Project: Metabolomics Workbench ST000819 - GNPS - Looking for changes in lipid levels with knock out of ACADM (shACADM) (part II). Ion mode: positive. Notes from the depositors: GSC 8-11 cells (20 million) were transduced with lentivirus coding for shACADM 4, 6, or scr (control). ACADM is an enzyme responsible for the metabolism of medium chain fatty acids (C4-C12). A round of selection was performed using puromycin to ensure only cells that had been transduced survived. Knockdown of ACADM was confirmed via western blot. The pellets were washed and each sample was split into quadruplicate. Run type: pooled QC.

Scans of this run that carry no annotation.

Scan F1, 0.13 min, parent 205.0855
strong (>30%): 169.9702 205.0816 170.0871 118.0839 188.0956 170.1163
medium (5-30%): 103.0076 145.0548 124.0829 186.8424 152.0769 145.0194 142.0961 188.1401 83.9984 122.0794 177.0652 145.0041 118.1222
weak (<5%): 98.9796

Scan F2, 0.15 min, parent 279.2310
strong (>30%): 98.9762 158.9961 201.0460 149.0236 159.0316 219.0534
medium (5-30%): 219.0173 219.0901 279.2315 205.0840 173.0495 88.1139
weak (<5%): 171.0355 177.0418 177.0046 183.0333 54.9907 158.0089 121.0276 57.0759 261.2221 77.0385 116.9873 71.9543 177.9457 133.0227 196.9175

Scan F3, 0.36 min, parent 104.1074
strong (>30%): 104.1046
medium (5-30%): 60.0815 58.0664
weak (<5%): 59.0746

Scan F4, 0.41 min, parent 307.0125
strong (>30%): 307.0133
weak (<5%): 166.9474 112.8971 290.1025 225.0914 167.0861 188.0737 225.0472 224.9833 209.0640 225.1622 209.0012 230.0753 114.8939 136.9419 272.1510 208.9591 247.1426 169.0365 232.9030 209.0215 275.0143 247.0878

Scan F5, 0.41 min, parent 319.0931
strong (>30%): 319.0945
medium (5-30%): 138.9380 136.9395 220.9404 236.9150 218.9422
weak (<5%): 234.9174 233.0359 94.9290 274.9101 220.9035 258.9901 237.0931 122.9263 301.2169 221.0059

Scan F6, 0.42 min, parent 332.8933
strong (>30%): 136.9400 234.9165 332.8947
weak (<5%): 168.9492 251.0458

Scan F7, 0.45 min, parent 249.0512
strong (>30%): 249.0533
medium (5-30%): 166.9517 186.1030
weak (<5%): 150.9764 232.1092 156.0978 112.8958 132.1391 114.8954 119.0831 150.9847 136.9387 193.1219 67.0591 93.0712 133.0598 161.0963 161.0295 157.0621 95.0906 136.0690 123.0476 214.1508 111.0407 168.0984 166.1299 91.0539 156.0793

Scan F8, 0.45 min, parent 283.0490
strong (>30%): 283.0487
weak (<5%): 114.9599 171.0259 223.1210 265.1766 223.0546 170.0925 136.0876 265.2186 266.1365 162.9884 208.9919 227.0851 135.0889 135.0791 119.0564 127.1137 223.1020 96.9494

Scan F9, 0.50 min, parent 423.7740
strong (>30%): 347.0169 326.2129 371.2674 389.2482
medium (5-30%): 112.8964 363.9156 326.1005 325.2523 385.9685 364.0704 114.8890 132.1442 266.1508 347.0423
weak (<5%): 364.1000 342.1058 304.1054

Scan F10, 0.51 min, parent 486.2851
strong (>30%): 486.2845
medium (5-30%): 100.1135 469.3405 387.1794
weak (<5%): 451.3378 83.0879 105.0703 451.3166 426.1319 267.1232 405.3346 433.3398 450.3533 371.2237 219.1723 133.0842 484.7354 121.0643 415.3339 415.2835 428.1431 433.3143

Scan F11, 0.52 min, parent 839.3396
strong (>30%): 453.1649 425.1348
medium (5-30%): 839.3360

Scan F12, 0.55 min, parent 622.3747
strong (>30%): 622.3759 219.1747
medium (5-30%): 337.1074 415.2089 453.1630 437.1908 387.1818 432.2340 208.1355
weak (<5%): 454.1768 208.1718 438.2037 119.0870 605.4327 281.1274 404.1942 337.2124 455.1824 267.1300 409.1748 208.1078 105.0747 426.1401 560.1607 206.1493 456.1683 587.4254 135.0825

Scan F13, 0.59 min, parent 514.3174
strong (>30%): 514.3164
medium (5-30%): 100.1145 415.2113 119.0873
weak (<5%): 454.1633 281.1419 135.0837 83.0875 99.0946

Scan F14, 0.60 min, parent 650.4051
strong (>30%): 650.4023 219.1739
medium (5-30%): 415.2117 454.1688
weak (<5%): 119.0869 453.1577 432.2411 590.1285 236.1549 203.1389 281.1393 135.0816 437.1922 235.1813 397.2001 453.1718 456.1575 453.1952 236.1337 147.0716

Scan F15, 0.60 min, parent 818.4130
strong (>30%): 415.2117 432.2381 818.4095
medium (5-30%): 387.1806 404.2059 119.0865
weak (<5%): 281.1389 135.0809 267.1250 397.2005 295.1188

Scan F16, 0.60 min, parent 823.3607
strong (>30%): 437.1929 823.3708
medium (5-30%): 409.1623 453.1676

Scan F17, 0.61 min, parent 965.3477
strong (>30%): 453.1689
medium (5-30%): 965.3496 551.1445 867.3662
weak (<5%): 905.3309 491.1326 551.2160 437.1963 905.3523

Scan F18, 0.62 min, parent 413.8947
strong (>30%): 263.1281 119.0830 134.0749 157.0966 88.1162
medium (5-30%): 341.1825 279.1227

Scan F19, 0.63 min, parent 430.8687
strong (>30%): 133.0665 297.1316
medium (5-30%): 279.1239 413.3070 395.2885 414.2116 415.2130 367.3066 119.0885 120.0932 135.0746 396.1973
weak (<5%): 136.0803 413.1923 151.0815 149.0547 135.0874 279.1442 121.0655 97.0650 191.1840 151.0706 129.0506 105.0710 414.2013 279.1039

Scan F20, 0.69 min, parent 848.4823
strong (>30%): 416.2148 415.2108 417.2175 433.2411 432.2374 434.2441
medium (5-30%): 119.0863 281.1378 120.0895 282.1416
weak (<5%): 135.0809 283.1451 295.1172 398.2040 136.0839 296.1202 397.1997

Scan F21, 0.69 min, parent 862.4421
strong (>30%): 415.2108 432.2369 862.4416 431.2058
medium (5-30%): 448.2335 297.1328 119.0855 453.1657 430.2315 447.2530 416.2156 281.1360
weak (<5%): 429.2293 446.2512 279.1217 417.2206 413.1935 135.0818 133.0646 434.2384 454.1714 433.2423 438.1916 476.2682 475.2682 845.5135 295.1189 151.0736

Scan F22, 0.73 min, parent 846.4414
strong (>30%): 415.2101 432.2371
medium (5-30%): 846.4382 281.1389 119.0864
weak (<5%): 135.0814 397.2015 295.1185 413.8874

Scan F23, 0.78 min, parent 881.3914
strong (>30%): 467.1819
medium (5-30%): 453.1665 881.3851

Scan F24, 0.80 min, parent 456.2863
strong (>30%): 88.1142 439.3407 421.3324 403.3219 59.0645
medium (5-30%): 385.3105 375.3276 305.2496 303.2359 279.2320 393.3323
weak (<5%): 177.1158 133.0860 327.2019 119.0863

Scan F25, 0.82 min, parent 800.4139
strong (>30%): 415.2117 369.1826 432.2381 800.4111
medium (5-30%): 386.2091 119.0861 313.1197 281.1380
weak (<5%): 397.1996 135.0814 295.1201 414.2270 219.1037

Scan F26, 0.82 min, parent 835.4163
strong (>30%): 421.2180 835.4116 437.1934
weak (<5%): 420.1871 453.1662 287.1462 420.2166 419.1788 467.1814

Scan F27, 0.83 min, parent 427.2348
strong (>30%): 427.2358
medium (5-30%): 59.0652
weak (<5%): 410.3136 409.3302 391.3151 410.3295 363.3207 392.2900 367.2490 284.1872 203.1368 391.3415 119.0863 395.2826 283.1667 89.0643 197.1567

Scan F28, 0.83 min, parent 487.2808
strong (>30%): 487.2824
medium (5-30%): 59.0642
weak (<5%): 88.1134 427.2027 101.1119 89.1165 119.0877 470.3948 452.3835 118.1245 469.3152 452.3578 242.1798 133.0712 485.7154 470.3566 469.3387 441.1909 415.2123 73.0767 353.1996 100.1157 470.4080 443.3583 434.3355 405.2345

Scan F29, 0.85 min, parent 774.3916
strong (>30%): 415.2113 432.2360
medium (5-30%): 343.1548 163.0756 774.3813 360.1788 119.0859 281.1384
weak (<5%): 135.0804 397.2000 454.1649 295.1175 360.2485 325.2148

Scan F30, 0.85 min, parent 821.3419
strong (>30%): 437.1937 407.1819 453.1674
weak (<5%): 479.2421 435.1577

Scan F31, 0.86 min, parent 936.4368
strong (>30%): 415.2117 936.4414 449.1494
medium (5-30%): 522.2402 432.2368 505.2169 119.0861 281.1362
weak (<5%): 393.0919 919.3979 385.1646 397.2035 466.1833 453.1634 522.3411 522.3125

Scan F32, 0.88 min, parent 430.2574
strong (>30%): 430.2594 413.1957 133.0654 88.1138 279.1232 251.1279
medium (5-30%): 263.1269 395.1866 385.2032 119.0866 413.3447 115.0780
weak (<5%): 88.0798 395.3090 151.0730 133.1019 370.1871 281.2433 129.0560 111.0461 105.0711 377.3154 413.2684 261.1050 59.0618 120.0849 377.3066 107.0885

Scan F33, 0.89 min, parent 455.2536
strong (>30%): 455.2527 59.0645
weak (<5%): 453.7255 384.3071

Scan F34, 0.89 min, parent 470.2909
strong (>30%): 470.2939 453.3409
medium (5-30%): 74.1001 435.3497 417.3351 327.2044 389.3401
weak (<5%): 133.0872 184.0729 399.3182 102.1294 452.3228 89.0628 177.1133 185.0789 186.0807 435.3089 393.3496 416.3687 279.2332 453.2345 215.2000 88.1109 71.0864 291.2651 124.9988 375.3200 429.1335

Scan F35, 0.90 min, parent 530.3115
strong (>30%): 132.1397 474.1445 74.0989
medium (5-30%): 88.1126 513.3710 459.3950 495.4041 410.1714 477.3944 473.1504 119.0843 495.3404 116.1472 177.1167 459.3555 135.0803 59.0631 495.3757 116.1125 333.2744
weak (<5%): 319.2749 308.1822 297.2373 513.3510 513.2477 512.3080 457.2943 116.1039

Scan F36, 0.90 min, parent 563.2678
strong (>30%): 563.2659
medium (5-30%): 59.0646 503.2962
weak (<5%): 459.1805 503.1450 503.2269 507.2073 527.3148 527.0924 149.0858 527.3380 419.1910 459.1508 441.2347

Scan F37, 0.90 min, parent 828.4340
strong (>30%): 414.2299 397.2014 415.2116 828.4338 432.2367
medium (5-30%): 119.0866 263.1293 281.1325
weak (<5%): 460.2688 372.3083 247.1316 437.2020 135.0834 427.2132 474.2892 529.2103 810.5403 129.0465 199.1170 414.3063 412.9127

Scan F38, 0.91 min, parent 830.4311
strong (>30%): 415.2126 830.4328 432.2361 416.2230 399.1960
medium (5-30%): 398.2034 119.0865 414.2267 343.1262 281.1396 433.2402 438.1910 434.2469
weak (<5%): 397.1952 460.2685 263.1315 813.4199 417.2087 435.1574 474.2806 399.3134 135.0822 733.5549 416.2708 265.1286 429.2251 437.2061 295.1217

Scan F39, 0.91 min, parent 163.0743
strong (>30%): 163.0762 105.0354 77.0408
weak (<5%): 51.0267 50.0212 145.0682 51.0356 146.0448 102.1011 103.0954 135.1160

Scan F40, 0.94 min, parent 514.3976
strong (>30%): 100.1136 415.2112 514.3929 119.0859
medium (5-30%): 497.3637 497.2512 281.1387 413.1935 371.2224 135.0840 454.1615 118.1241 456.2842 83.0882 512.6899 479.3671
weak (<5%): 461.3614 133.0871 88.1127 177.1108 433.3542 279.1249 479.3920

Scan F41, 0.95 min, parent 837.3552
strong (>30%): 453.1680 423.1554 495.2151 837.3629
medium (5-30%): 437.1937 438.1912
weak (<5%): 421.2039 423.2011 454.1733 777.2667 416.2167 777.1900 525.2102 439.2045 435.1653 423.3218 525.2497 423.2589 422.2236 455.1667 451.1472 775.1610 422.3135 439.1769

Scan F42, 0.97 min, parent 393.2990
strong (>30%): 393.3019 337.0193
medium (5-30%): 339.2700 375.2465 357.3115 219.1695 357.2675 175.0130 376.2344 375.2638 352.1744 347.2914 149.0204 333.0298 175.1474 311.1952 263.1463
weak (<5%): 227.0459 163.0084 89.1232 88.1095 351.2070 347.2243 333.1934 310.1442 124.1185 55.0590 83.0551

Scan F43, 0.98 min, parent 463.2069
strong (>30%): 463.2097
medium (5-30%): 59.0625 381.1076 422.1751 445.3421 399.3240 403.1249
weak (<5%): 330.1052 365.1200 403.2080 446.2265 446.1090 428.2434 427.3222 120.0910 417.3368 342.0234 245.1477 433.2002 430.0794 430.0968 419.3416 365.1416 353.1949 294.1801 119.0857 205.1576 446.3279

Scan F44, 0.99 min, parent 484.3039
strong (>30%): 467.3699 431.3510 484.3062 449.3603 403.3571 413.3429 88.1140
medium (5-30%): 327.2045 389.3416 385.3457 395.3342
weak (<5%): 317.2464 291.2357 133.0867 319.2632 100.1146 421.3650 89.0612 88.0786 135.1131 387.3256 301.2508 279.2280 397.2028 245.2260 265.2173 315.2681 305.2474

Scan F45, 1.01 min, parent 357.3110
strong (>30%): 59.0622 357.3114 340.1755 284.1118
medium (5-30%): 228.0482 227.0457 283.1092 340.3538 119.0830 88.1159 340.2560 340.2328
weak (<5%): 296.9806 130.0720 339.2612 190.1281 322.2588 210.0469 265.1749 340.2859 129.0701 89.1180 189.1310 149.0961 171.1176 146.1032 340.2109 339.2333

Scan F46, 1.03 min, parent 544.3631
strong (>30%): 184.0724 88.1131
medium (5-30%): 526.3240 185.0766 457.2826
weak (<5%): 119.0853 104.1065 527.1979 261.1089 186.0786 542.5989

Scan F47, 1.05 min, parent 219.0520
strong (>30%): 98.9759 159.0327
medium (5-30%): 158.9963 203.1432 219.0541 54.9884 119.0853 133.0626
weak (<5%): 121.1028 175.1547 177.0425 141.0079 140.0070 159.0769 135.1172 127.0547 71.9544 145.0997 177.0032 173.0928 77.0414 105.0696 161.1383 157.0973 147.1078 141.0890 128.0621 93.0703

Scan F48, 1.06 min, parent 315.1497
strong (>30%): 91.0558 315.1525 150.0262 149.0219 92.0593 151.0285 280.2336 298.2455 207.0898
medium (5-30%): 206.0877 149.0579 93.0651 297.2215 91.0723 88.1136 122.0647 262.2298 59.0615 109.0968 134.0660 133.0678 255.2354 241.0719 205.0815 135.1132 280.1906 279.2344 214.1463

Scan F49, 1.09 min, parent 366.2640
strong (>30%): 88.1140 366.2647
medium (5-30%): 279.0949
weak (<5%): 265.1512 331.2563 88.0780 349.1839 349.2698 331.2205 201.0488 349.2872 348.2878 151.0912 349.3015 175.1401

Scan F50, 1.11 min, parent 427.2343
strong (>30%): 427.2360
medium (5-30%): 59.0634
weak (<5%): 119.0873 88.1121 410.2914 344.9742 367.2213 392.3215 391.3165 385.1678 374.3144 409.3261 185.1257 160.1226 410.2398 133.0667 329.1124

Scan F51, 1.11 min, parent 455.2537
strong (>30%): 455.2531 59.0637
weak (<5%): 377.3445 395.2258 420.3172 419.3435 437.3589 438.2972 401.3324 391.3632 119.0857 438.3544 453.7113 438.3292 401.3575 263.1208 438.2071 395.1360 395.3044 337.0562 335.1389 297.1762
